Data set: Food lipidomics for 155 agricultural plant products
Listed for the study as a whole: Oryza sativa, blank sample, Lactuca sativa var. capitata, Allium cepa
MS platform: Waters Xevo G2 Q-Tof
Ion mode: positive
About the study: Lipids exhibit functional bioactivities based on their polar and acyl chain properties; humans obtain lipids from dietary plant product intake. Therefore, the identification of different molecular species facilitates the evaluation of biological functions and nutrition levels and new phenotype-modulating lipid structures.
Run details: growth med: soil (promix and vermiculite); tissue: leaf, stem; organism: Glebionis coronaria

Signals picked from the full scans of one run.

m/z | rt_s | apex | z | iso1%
695.477 | 575 | 6.3e2 | - | -
673.480 | 575 | 3.6e2 | - | -
392.288 | 575 | 3.6e2 | - | -
429.368 | 575 | 3.3e2 | - | -
909.807 | 576 | 4.2e2 | - | -
691.504 | 576 | 1.1e3 | - | -
149.026 | 576 | 7.1e2 | - | -
894.544 | 576 | 5.5e2 | - | -
279.158 | 576 | 4.0e2 | - | -
535.425 | 576 | 3.4e2 | - | -
170.127 | 576 | 8.4e2 | - | -
695.456 | 576 | 4.3e2 | - | -
983.878 | 576 | 3.8e2 | - | -
712.486 | 577 | 6.5e2 | - | -
820.780 | 577 | 4.5e2 | - | -
688.489 | 577 | 4.4e2 | - | -
171.137 | 577 | 3.0e2 | - | -
188.955 | 577 | 8.4e2 | - | -
909.842 | 577 | 7.8e2 | - | -
1008.898 | 577 | 7.6e2 | - | -
1097.783 | 577 | 3.7e2 | - | -
171.150 | 577 | 3.5e2 | - | -
188.961 | 577 | 6.2e2 | - | -
575.505 | 577 | 5.0e2 | - | -
819.749 | 577 | 4.2e2 | - | -
856.800 | 578 | 7.7e2 | - | -
241.203 | 578 | 3.3e2 | - | -
956.865 | 578 | 4.4e2 | - | -
730.974 | 578 | 3.4e2 | - | -
818.776 | 579 | 8.7e2 | - | -
536.436 | 579 | 8.5e2 | - | -
1048.924 | 579 | 7.4e2 | - | -
856.830 | 579 | 3.2e2 | - | -
714.504 | 579 | 9.1e2 | 1 | 49
858.804 | 579 | 7.3e2 | - | -
129.106 | 579 | 5.0e2 | - | -
910.849 | 579 | 3.2e2 | - | -
857.805 | 579 | 5.3e2 | - | -
819.769 | 579 | 6.0e2 | - | -
907.511 | 579 | 3.0e2 | - | -
118.089 | 579 | 2.9e2 | - | -
147.933 | 580 | 1.4e3 | - | -
695.464 | 580 | 4.2e2 | - | -
392.280 | 580 | 4.2e2 | - | -
125.109 | 580 | 3.4e2 | - | -
714.494 | 580 | 1.2e3 | 1 | 36
1433.039 | 580 | 3.4e2 | - | -
695.437 | 581 | 6.6e2 | - | -
712.478 | 581 | 5.5e2 | - | -
1024.914 | 581 | 4.0e2 | - | -
207.159 | 581 | 3.1e2 | - | -
730.478 | 581 | 3.0e2 | - | -
1151.962 | 581 | 3.0e2 | - | -
1136.970 | 582 | 9.5e2 | - | -
149.937 | 582 | 4.8e2 | - | -
1109.761 | 582 | 4.6e2 | - | -
758.562 | 582 | 4.5e2 | - | -
1050.883 | 582 | 3.6e2 | - | -
749.762 | 582 | 3.2e2 | - | -
1025.811 | 582 | 9.0e2 | - | -
1137.946 | 582 | 7.8e2 | - | -
1090.906 | 582 | 6.4e2 | - | -
409.382 | 582 | 5.1e2 | - | -
1076.867 | 582 | 3.6e2 | - | -
149.927 | 582 | 3.5e2 | - | -
716.519 | 583 | 4.7e2 | - | -
167.039 | 583 | 3.5e2 | - | -
338.344 | 583 | 3.4e2 | - | -
1064.922 | 583 | 1.1e3 | - | -
1049.913 | 583 | 8.5e2 | - | -
1025.833 | 584 | 1.1e3 | 1 | 67
188.961 | 584 | 7.5e2 | - | -
1109.718 | 584 | 5.8e2 | - | -
169.137 | 584 | 5.5e2 | - | -
1076.923 | 584 | 3.1e2 | - | -
1091.915 | 585 | 4.7e2 | - | -
1136.952 | 585 | 4.6e2 | - | -
749.779 | 585 | 3.3e2 | - | -
118.088 | 585 | 3.2e2 | - | -
1003.839 | 585 | 2.9e2 | - | -
1048.900 | 585 | 1.1e3 | 1 | 59
893.553 | 585 | 4.1e2 | 1 | 62
1150.963 | 585 | 3.4e2 | - | -
729.973 | 585 | 2.9e2 | - | -
1046.889 | 586 | 5.9e2 | - | -
1024.889 | 586 | 4.5e2 | - | -
712.493 | 586 | 4.0e2 | - | -
1034.872 | 586 | 3.7e2 | - | -
425.808 | 586 | 3.2e2 | - | -
690.503 | 586 | 1.0e3 | - | -
997.712 | 586 | 6.8e2 | - | -
1034.908 | 586 | 4.5e2 | - | -
951.861 | 586 | 4.2e2 | - | -
537.443 | 586 | 3.6e2 | - | -
139.125 | 587 | 5.1e2 | - | -
536.414 | 587 | 4.2e2 | - | -
872.580 | 587 | 9.1e2 | - | -
715.507 | 587 | 4.0e2 | - | -
111.093 | 587 | 3.8e2 | - | -
716.499 | 587 | 3.6e2 | - | -
